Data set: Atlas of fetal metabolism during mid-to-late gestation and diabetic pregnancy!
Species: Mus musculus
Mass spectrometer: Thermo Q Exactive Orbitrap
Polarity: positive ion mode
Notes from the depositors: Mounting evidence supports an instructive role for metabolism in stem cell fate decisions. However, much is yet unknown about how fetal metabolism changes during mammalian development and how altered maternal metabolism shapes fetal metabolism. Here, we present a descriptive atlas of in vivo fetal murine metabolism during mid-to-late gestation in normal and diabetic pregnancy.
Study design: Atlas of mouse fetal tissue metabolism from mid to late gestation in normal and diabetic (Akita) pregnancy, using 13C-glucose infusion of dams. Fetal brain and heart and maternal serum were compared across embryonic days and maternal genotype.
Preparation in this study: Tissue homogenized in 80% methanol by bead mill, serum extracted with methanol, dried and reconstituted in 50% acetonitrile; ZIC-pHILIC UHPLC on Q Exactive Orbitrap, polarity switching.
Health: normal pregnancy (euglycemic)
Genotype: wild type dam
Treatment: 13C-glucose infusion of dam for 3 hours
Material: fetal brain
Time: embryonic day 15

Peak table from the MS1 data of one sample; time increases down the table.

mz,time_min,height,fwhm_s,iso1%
112.0869,2.07,6.3e4,105,-
101.0711,2.07,5.5e4,35,-
137.0805,2.07,4.7e4,25,-
146.1171,2.12,1.1e5,22,-
383.3255,2.12,9.4e4,56,-
381.2961,2.12,8.9e4,50,-
212.1049,2.12,7.5e4,64,-
203.1271,2.12,4.5e4,22,-
377.3441,2.12,3.5e4,25,-
157.1694,2.12,3.0e4,29,-
151.0961,2.17,1.4e5,29,-
168.1225,2.17,1.2e5,25,-
130.0860,2.17,8.5e4,50,-
591.3618,2.17,5.6e4,28,-
382.1991,2.17,5.1e4,89,-
171.1199,2.17,4.9e4,38,-
144.1015,2.17,3.8e4,29,-
179.0631,2.17,3.1e4,201,-
258.1691,2.17,3.0e4,26,-
212.1283,2.23,1.2e5,22,-
174.0215,2.23,9.8e4,32,-
180.0649,2.23,5.0e4,26,-
462.2957,2.23,4.8e4,16,-
173.1280,2.28,1.6e5,29,-
208.1538,2.28,1.1e5,41,-
100.0759,2.28,6.0e4,32,-
445.1633,2.28,5.5e4,76,-
190.0493,2.28,4.8e4,131,-
134.0808,2.28,4.5e4,25,-
509.1827,2.33,8.7e4,38,-
212.0629,2.33,8.6e4,19,-
136.0613,2.33,8.1e4,45,-
86.0604,2.33,7.8e4,134,-
579.3671,2.33,5.1e4,19,-
194.1381,2.33,3.2e4,92,-
224.1849,2.33,3.0e4,157,-
206.0841,2.33,2.7e4,41,-
466.1738,2.33,2.3e4,16,-
212.1746,2.38,8.4e4,19,-
146.0718,2.38,5.1e4,57,-
276.1948,2.38,4.0e4,157,-
192.0868,2.38,3.5e4,16,-
205.0853,2.38,3.5e4,115,-
207.1237,2.38,3.0e4,151,-
301.1057,2.38,2.8e4,29,-
282.3390,2.38,2.6e4,22,-
283.1533,2.38,2.5e4,19,-
452.3199,2.38,2.2e4,89,-
234.1328,2.44,1.0e5,76,-
380.0855,2.44,7.2e4,54,-
176.0371,2.44,3.9e4,54,-
155.0810,2.44,3.2e4,48,-
223.1169,2.44,2.9e4,26,-
160.0964,2.49,1.1e5,108,-
127.0500,2.49,7.9e4,35,-
243.0967,2.49,7.2e4,32,-
159.1123,2.49,5.1e4,173,-
132.1016,2.49,3.3e4,38,-
510.1858,2.49,2.5e4,32,-
146.9799,2.54,1.6e5,38,-
123.0402,2.54,7.9e4,29,-
102.0551,2.54,6.0e4,32,-
150.0579,2.54,5.9e4,35,-
123.0690,2.54,5.1e4,19,-
476.1655,2.54,4.3e4,32,-
123.0598,2.54,3.9e4,22,-
124.0522,2.54,3.6e4,26,-
123.0589,2.54,3.1e4,22,-
609.3431,2.54,2.2e4,13,-
214.2522,2.54,2.2e4,32,-
154.0493,2.60,4.4e4,32,-
161.0916,2.60,4.2e4,54,-
128.9533,2.60,2.4e4,83,-
177.0654,2.60,2.1e4,19,-
332.3301,2.60,2.0e4,32,-
123.0189,2.65,6.0e4,26,-
123.0709,2.65,5.5e4,22,-
233.1490,2.65,2.9e4,48,-
244.9967,2.65,2.9e4,38,-
265.0785,2.65,2.9e4,29,-
281.1484,2.65,2.0e4,29,-
104.0425,2.65,1.6e4,73,-
262.0231,2.70,1.3e5,41,-
212.0126,2.70,8.8e4,89,-
286.0228,2.70,2.1e4,35,-
244.1898,2.70,2.0e4,112,-
201.1116,2.70,1.9e4,128,-
212.0602,2.76,9.7e4,98,-
209.0683,2.76,5.3e4,83,-
147.0760,2.76,4.7e4,35,-
170.0919,2.76,3.6e4,44,-
266.1378,2.76,1.9e4,38,-
167.0733,2.76,1.7e4,19,-
461.1796,2.76,1.6e4,19,-
205.1259,2.76,1.5e4,16,-
218.1016,2.76,1.4e4,16,-
280.1281,2.76,1.4e4,19,-
261.1436,2.76,1.2e4,32,-
271.0736,2.81,7.3e4,41,-
304.2987,2.81,3.1e4,41,-
115.0502,2.81,2.4e4,25,-
144.9271,2.81,1.1e4,32,-
212.1300,2.86,9.2e4,28,-
256.0581,2.86,2.9e4,83,-
274.1752,2.86,2.5e4,76,-
269.1487,2.86,2.5e4,57,-
232.1168,2.86,2.2e4,16,-
269.1599,2.86,2.0e4,38,-
147.1011,2.86,1.8e4,19,-
233.0915,2.86,1.5e4,22,-
464.1430,2.86,1.3e4,22,-
251.0536,2.92,1.6e4,51,-
160.0600,2.92,1.4e4,44,-
219.1332,2.97,9.4e4,41,-
150.0546,2.97,7.6e4,29,-
189.1229,2.97,6.8e4,57,-
282.2947,2.97,3.9e4,29,-
282.2982,2.97,1.7e4,44,-
286.1022,3.02,1.4e5,35,12
297.1433,3.02,6.5e4,63,-
148.1327,3.02,4.2e4,38,-
462.1502,3.02,3.8e4,28,-
260.1596,3.02,3.3e4,47,-
170.0807,3.02,2.3e4,44,-
279.1331,3.02,1.9e4,44,-
232.1136,3.02,1.9e4,16,-
405.2087,3.02,1.8e4,16,-
117.0546,3.02,1.8e4,19,-
273.1436,3.02,1.6e4,48,-
118.1226,3.02,1.4e4,29,-
309.3251,3.07,1.4e5,47,23
220.0801,3.07,8.9e4,19,-
169.0603,3.07,7.0e4,44,-
206.0805,3.07,6.8e4,35,-
154.0606,3.07,4.7e4,41,-
240.1012,3.07,4.3e4,38,-
168.1014,3.07,4.2e4,41,-
229.0813,3.07,2.8e4,31,-
223.1071,3.07,2.1e4,32,-
236.1121,3.07,1.7e4,83,-
180.0440,3.07,1.5e4,70,-
113.0710,3.07,1.3e4,45,-
312.1290,3.12,1.4e5,41,14
217.1177,3.12,6.7e4,57,-
178.0527,3.12,2.9e4,76,-
377.1441,3.12,2.8e4,38,-
305.0845,3.12,2.5e4,35,-
261.0277,3.12,2.5e4,44,-
232.1915,3.12,2.2e4,38,-
164.0913,3.12,2.1e4,38,-
180.0871,3.12,2.1e4,51,-
227.1017,3.12,1.6e4,90,-
438.3770,3.12,1.4e4,57,-
325.1423,3.12,1.3e4,90,-
85.0279,3.12,1.3e4,16,-
151.0610,3.18,1.6e5,41,-
453.1860,3.18,8.8e4,44,19
220.2054,3.18,8.8e4,16,-
212.1780,3.18,6.1e4,44,-
219.0179,3.18,3.1e4,38,-
282.2290,3.18,2.8e4,16,-
164.0371,3.18,2.6e4,47,-
212.0703,3.18,2.3e4,32,-
434.0371,3.18,1.9e4,103,-
316.1494,3.18,1.5e4,54,-
220.0316,3.23,1.0e5,13,-
220.1277,3.23,7.1e4,51,-
150.1121,3.23,6.2e4,48,-
154.9897,3.23,4.1e4,16,-
224.0909,3.23,3.0e4,48,-
462.2121,3.23,2.4e4,25,-
220.1349,3.23,2.1e4,45,-
262.1427,3.23,1.8e4,51,-
226.0816,3.23,1.5e4,28,-
223.1246,3.23,1.5e4,32,-
238.1793,3.23,1.4e4,99,-
257.1679,3.23,1.4e4,119,-
151.0862,3.23,1.2e4,86,-
216.1590,3.23,1.2e4,29,-
177.0541,3.23,1.0e4,35,-
220.0719,3.28,2.9e4,48,-
212.0524,3.28,2.3e4,73,-
232.1168,3.28,2.3e4,35,-
258.0729,3.34,1.3e5,41,9
220.1060,3.34,1.2e5,45,-
246.1135,3.34,1.0e5,45,-
220.2025,3.34,8.8e4,42,-
281.2940,3.34,8.5e4,48,-
220.0284,3.34,6.6e4,42,-
221.1148,3.34,5.2e4,51,-
113.0346,3.34,4.4e4,41,-
165.0858,3.34,3.7e4,45,-
74.0605,3.34,3.2e4,77,-
220.0745,3.34,2.9e4,22,-
264.0809,3.34,2.8e4,35,-
191.1022,3.34,1.3e4,29,-
221.0584,3.34,1.3e4,29,-
480.2300,3.34,1.2e4,22,-
270.1803,3.34,1.1e4,38,-
84.0811,3.34,1.0e4,16,-
